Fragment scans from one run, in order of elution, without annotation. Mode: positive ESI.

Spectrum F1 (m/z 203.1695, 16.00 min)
mass=67.053, height=15; mass=69.069, height=15; mass=79.053, height=19; mass=81.069, height=34; mass=91.054, height=48; mass=93.069, height=28; mass=95.085, height=27; mass=105.069, height=100; mass=106.073, height=12; mass=107.086, height=19; mass=109.101, height=22; mass=119.086, height=50; mass=121.099, height=15; mass=131.084, height=10; mass=133.100, height=43; mass=145.102, height=11; mass=147.116, height=53; mass=161.132, height=20

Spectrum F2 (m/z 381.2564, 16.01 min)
mass=69.071, height=11; mass=83.087, height=13; mass=123.044, height=38; mass=124.043, height=12; mass=147.088, height=10; mass=149.026, height=10; mass=149.059, height=42; mass=161.064, height=13; mass=163.074, height=56; mass=167.036, height=44; mass=177.052, height=21; mass=177.089, height=12; mass=189.089, height=11; mass=335.251, height=22; mass=345.236, height=76; mass=346.246, height=36; mass=363.250, height=100; mass=364.254, height=23

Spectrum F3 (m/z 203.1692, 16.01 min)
mass=67.054, height=21; mass=69.070, height=12; mass=79.054, height=22; mass=81.069, height=24; mass=91.054, height=53; mass=93.070, height=24; mass=95.086, height=25; mass=105.070, height=100; mass=106.074, height=10; mass=107.084, height=18; mass=109.100, height=26; mass=119.084, height=60; mass=121.101, height=18; mass=131.084, height=10; mass=133.101, height=38; mass=145.102, height=11; mass=147.116, height=47; mass=161.132, height=14

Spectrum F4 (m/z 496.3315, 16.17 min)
mass=86.099, height=5; mass=104.105, height=75; mass=105.108, height=7; mass=184.073, height=100; mass=478.321, height=6; mass=496.332, height=52

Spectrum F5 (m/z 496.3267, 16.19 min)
mass=86.101, height=8; mass=104.107, height=66; mass=105.104, height=7; mass=184.073, height=100; mass=185.078, height=6; mass=258.110, height=6; mass=258.152, height=11; mass=478.326, height=8

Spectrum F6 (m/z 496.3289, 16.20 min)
mass=86.095, height=7; mass=104.107, height=92; mass=105.109, height=6; mass=183.951, height=6; mass=184.070, height=100; mass=185.075, height=13; mass=313.287, height=7; mass=478.348, height=7; mass=481.408, height=5

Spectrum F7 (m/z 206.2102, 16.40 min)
mass=67.054, height=42; mass=69.070, height=11; mass=77.038, height=5; mass=79.053, height=20; mass=81.069, height=46; mass=91.054, height=9; mass=93.070, height=38; mass=95.085, height=100; mass=96.089, height=10; mass=107.086, height=27; mass=109.101, height=48; mass=110.106, height=5; mass=121.100, height=14; mass=123.116, height=18; mass=135.117, height=12; mass=149.132, height=11

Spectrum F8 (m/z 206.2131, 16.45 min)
mass=67.054, height=35; mass=69.070, height=15; mass=77.038, height=6; mass=79.053, height=22; mass=81.069, height=42; mass=82.073, height=5; mass=83.085, height=5; mass=91.055, height=12; mass=93.070, height=55; mass=95.085, height=100; mass=96.088, height=12; mass=105.071, height=8; mass=107.085, height=36; mass=109.101, height=38; mass=121.101, height=21; mass=123.117, height=20; mass=135.115, height=13; mass=149.131, height=15

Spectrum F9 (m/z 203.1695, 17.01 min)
mass=67.053, height=30; mass=69.069, height=14; mass=77.038, height=15; mass=79.053, height=48; mass=81.069, height=69; mass=91.055, height=52; mass=93.071, height=48; mass=95.086, height=86; mass=105.070, height=100; mass=106.073, height=14; mass=107.086, height=53; mass=109.100, height=54; mass=119.085, height=77; mass=121.101, height=28; mass=133.099, height=43; mass=135.120, height=14; mass=147.116, height=78; mass=161.131, height=30

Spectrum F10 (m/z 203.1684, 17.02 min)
mass=67.054, height=29; mass=69.069, height=20; mass=79.053, height=28; mass=81.070, height=61; mass=91.055, height=44; mass=93.070, height=49; mass=95.084, height=87; mass=105.069, height=100; mass=106.070, height=16; mass=107.086, height=42; mass=109.100, height=34; mass=119.085, height=86; mass=120.090, height=9; mass=121.100, height=35; mass=123.119, height=12; mass=133.101, height=37; mass=147.116, height=69; mass=161.133, height=16

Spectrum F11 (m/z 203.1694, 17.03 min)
mass=67.054, height=32; mass=69.070, height=9; mass=77.041, height=10; mass=79.053, height=34; mass=81.069, height=47; mass=91.053, height=30; mass=93.069, height=52; mass=95.085, height=100; mass=105.070, height=91; mass=107.085, height=42; mass=109.101, height=44; mass=119.085, height=54; mass=120.091, height=12; mass=121.100, height=25; mass=133.099, height=34; mass=135.117, height=10; mass=147.115, height=61; mass=161.133, height=35

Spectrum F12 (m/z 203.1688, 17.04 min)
mass=67.055, height=26; mass=69.070, height=11; mass=77.039, height=9; mass=79.053, height=27; mass=81.068, height=57; mass=91.053, height=39; mass=93.070, height=57; mass=95.085, height=89; mass=105.070, height=100; mass=106.072, height=11; mass=107.085, height=52; mass=109.100, height=49; mass=119.084, height=58; mass=121.100, height=25; mass=123.116, height=8; mass=133.102, height=36; mass=147.117, height=53; mass=161.131, height=23

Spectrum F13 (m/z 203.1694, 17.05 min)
mass=67.054, height=37; mass=69.070, height=17; mass=77.038, height=10; mass=79.055, height=21; mass=81.069, height=41; mass=91.055, height=34; mass=93.069, height=48; mass=95.086, height=82; mass=105.070, height=100; mass=107.086, height=32; mass=109.102, height=37; mass=119.085, height=48; mass=121.100, height=30; mass=123.115, height=7; mass=133.101, height=42; mass=145.102, height=10; mass=147.116, height=55; mass=161.131, height=23

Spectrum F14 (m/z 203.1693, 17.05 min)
mass=67.054, height=39; mass=69.069, height=20; mass=79.054, height=22; mass=81.070, height=48; mass=91.054, height=46; mass=93.071, height=49; mass=95.085, height=84; mass=105.070, height=100; mass=107.085, height=52; mass=109.101, height=61; mass=119.085, height=68; mass=121.099, height=29; mass=123.114, height=18; mass=133.100, height=44; mass=145.102, height=11; mass=147.116, height=60; mass=148.119, height=18; mass=161.131, height=32

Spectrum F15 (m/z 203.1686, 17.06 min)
mass=67.054, height=42; mass=69.069, height=20; mass=79.053, height=36; mass=81.070, height=40; mass=91.055, height=46; mass=93.070, height=65; mass=95.085, height=100; mass=105.070, height=95; mass=106.073, height=10; mass=107.086, height=56; mass=109.101, height=49; mass=119.084, height=82; mass=120.088, height=11; mass=121.102, height=33; mass=123.118, height=12; mass=133.101, height=40; mass=147.117, height=65; mass=161.133, height=29

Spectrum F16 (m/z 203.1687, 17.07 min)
mass=67.054, height=38; mass=69.069, height=17; mass=77.037, height=12; mass=79.054, height=31; mass=81.069, height=54; mass=91.054, height=40; mass=93.069, height=66; mass=95.085, height=82; mass=105.070, height=100; mass=107.085, height=54; mass=109.101, height=52; mass=119.086, height=74; mass=121.099, height=28; mass=133.100, height=48; mass=135.114, height=10; mass=145.101, height=11; mass=147.115, height=76; mass=161.131, height=31

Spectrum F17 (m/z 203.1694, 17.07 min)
mass=67.053, height=43; mass=69.070, height=18; mass=77.040, height=14; mass=79.054, height=28; mass=81.069, height=55; mass=91.053, height=41; mass=93.070, height=43; mass=95.086, height=82; mass=105.070, height=100; mass=107.086, height=46; mass=109.100, height=46; mass=119.085, height=65; mass=120.088, height=13; mass=121.102, height=24; mass=123.118, height=13; mass=133.100, height=45; mass=147.116, height=73; mass=161.134, height=30

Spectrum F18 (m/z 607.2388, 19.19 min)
mass=177.044, height=53; mass=519.223, height=82; mass=547.240, height=94; mass=548.236, height=100; mass=579.270, height=46

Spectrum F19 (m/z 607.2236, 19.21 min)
mass=547.233, height=100; mass=548.214, height=32; mass=591.900, height=33

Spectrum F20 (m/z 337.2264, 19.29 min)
mass=97.102, height=6; mass=123.044, height=58; mass=124.044, height=11; mass=137.058, height=10; mass=149.060, height=36; mass=151.036, height=18; mass=161.059, height=25; mass=163.067, height=10; mass=165.053, height=11; mass=168.054, height=6; mass=175.073, height=30; mass=189.089, height=10; mass=203.104, height=6; mass=291.231, height=14; mass=301.212, height=8; mass=319.226, height=100; mass=320.236, height=25; mass=337.231, height=6

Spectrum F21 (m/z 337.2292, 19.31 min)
mass=81.070, height=6; mass=123.043, height=57; mass=137.059, height=8; mass=149.062, height=19; mass=150.060, height=4; mass=151.040, height=4; mass=161.059, height=22; mass=163.075, height=9; mass=165.062, height=12; mass=167.031, height=5; mass=175.073, height=16; mass=292.227, height=7; mass=301.204, height=4; mass=319.226, height=100; mass=320.229, height=18

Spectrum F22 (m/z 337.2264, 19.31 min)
mass=69.068, height=13; mass=71.093, height=6; mass=83.085, height=6; mass=123.043, height=62; mass=137.058, height=11; mass=149.058, height=40; mass=151.075, height=11; mass=161.059, height=21; mass=163.076, height=20; mass=165.052, height=15; mass=167.037, height=13; mass=175.075, height=15; mass=179.065, height=5; mass=231.137, height=6; mass=291.226, height=10; mass=301.209, height=10; mass=319.223, height=100; mass=320.227, height=22

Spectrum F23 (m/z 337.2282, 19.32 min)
mass=123.044, height=59; mass=124.046, height=11; mass=137.057, height=12; mass=147.041, height=6; mass=149.060, height=25; mass=151.041, height=9; mass=151.071, height=7; mass=161.059, height=25; mass=163.077, height=14; mass=165.052, height=16; mass=167.035, height=10; mass=175.074, height=14; mass=179.067, height=6; mass=189.096, height=6; mass=291.219, height=9; mass=301.214, height=9; mass=319.226, height=100; mass=320.233, height=20

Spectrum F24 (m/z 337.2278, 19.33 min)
mass=83.082, height=8; mass=97.096, height=7; mass=107.051, height=5; mass=123.043, height=73; mass=124.056, height=6; mass=137.058, height=8; mass=147.074, height=6; mass=149.059, height=37; mass=151.040, height=8; mass=161.062, height=20; mass=163.075, height=15; mass=165.056, height=15; mass=175.076, height=24; mass=189.085, height=9; mass=291.227, height=9; mass=301.216, height=5; mass=319.224, height=100; mass=320.224, height=28

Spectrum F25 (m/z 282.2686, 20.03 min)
mass=67.051, height=15; mass=69.070, height=88; mass=71.085, height=15; mass=81.069, height=33; mass=83.084, height=100; mass=86.059, height=16; mass=93.071, height=20; mass=95.086, height=33; mass=97.064, height=21; mass=97.101, height=69; mass=100.076, height=29; mass=107.085, height=15; mass=109.102, height=18; mass=111.081, height=21; mass=114.090, height=27; mass=121.099, height=16; mass=125.098, height=14; mass=135.115, height=24

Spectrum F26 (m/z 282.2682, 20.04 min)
mass=67.053, height=17; mass=69.070, height=100; mass=71.085, height=32; mass=81.069, height=32; mass=83.085, height=92; mass=86.058, height=26; mass=93.069, height=27; mass=95.085, height=37; mass=97.064, height=27; mass=97.100, height=74; mass=100.074, height=37; mass=107.083, height=19; mass=109.103, height=15; mass=111.078, height=28; mass=111.117, height=26; mass=114.090, height=25; mass=121.099, height=26; mass=135.115, height=20

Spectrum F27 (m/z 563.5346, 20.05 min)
mass=111.116, height=6; mass=142.123, height=9; mass=163.156, height=6; mass=265.254, height=16; mass=282.277, height=100; mass=283.282, height=11; mass=284.288, height=5

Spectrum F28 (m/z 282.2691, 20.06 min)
mass=69.069, height=89; mass=71.084, height=26; mass=81.069, height=23; mass=83.085, height=100; mass=85.101, height=20; mass=86.060, height=18; mass=93.068, height=20; mass=95.084, height=30; mass=97.064, height=26; mass=97.100, height=58; mass=100.076, height=26; mass=109.100, height=17; mass=111.079, height=15; mass=111.119, height=24; mass=114.089, height=25; mass=121.099, height=30; mass=128.105, height=17; mass=135.117, height=24

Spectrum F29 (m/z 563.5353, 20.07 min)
mass=95.082, height=5; mass=100.080, height=5; mass=109.096, height=6; mass=164.137, height=5; mass=247.245, height=11; mass=265.251, height=17; mass=282.276, height=100; mass=283.282, height=22

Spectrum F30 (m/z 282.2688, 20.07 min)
mass=67.054, height=20; mass=69.068, height=74; mass=71.085, height=34; mass=81.069, height=28; mass=83.084, height=100; mass=85.100, height=21; mass=86.059, height=16; mass=93.070, height=24; mass=95.085, height=35; mass=97.065, height=29; mass=97.101, height=55; mass=100.075, height=33; mass=109.100, height=17; mass=111.080, height=19; mass=111.117, height=18; mass=114.091, height=27; mass=121.103, height=15; mass=135.116, height=17

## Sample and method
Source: Eremophila dichroantha
MS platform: micrOTOF-Q II
Preparation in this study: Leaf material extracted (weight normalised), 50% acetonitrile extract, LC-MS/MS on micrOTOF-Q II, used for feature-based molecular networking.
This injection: material: leaf extract; phylogenetic clade: h; setting: southwestern temperate
Study: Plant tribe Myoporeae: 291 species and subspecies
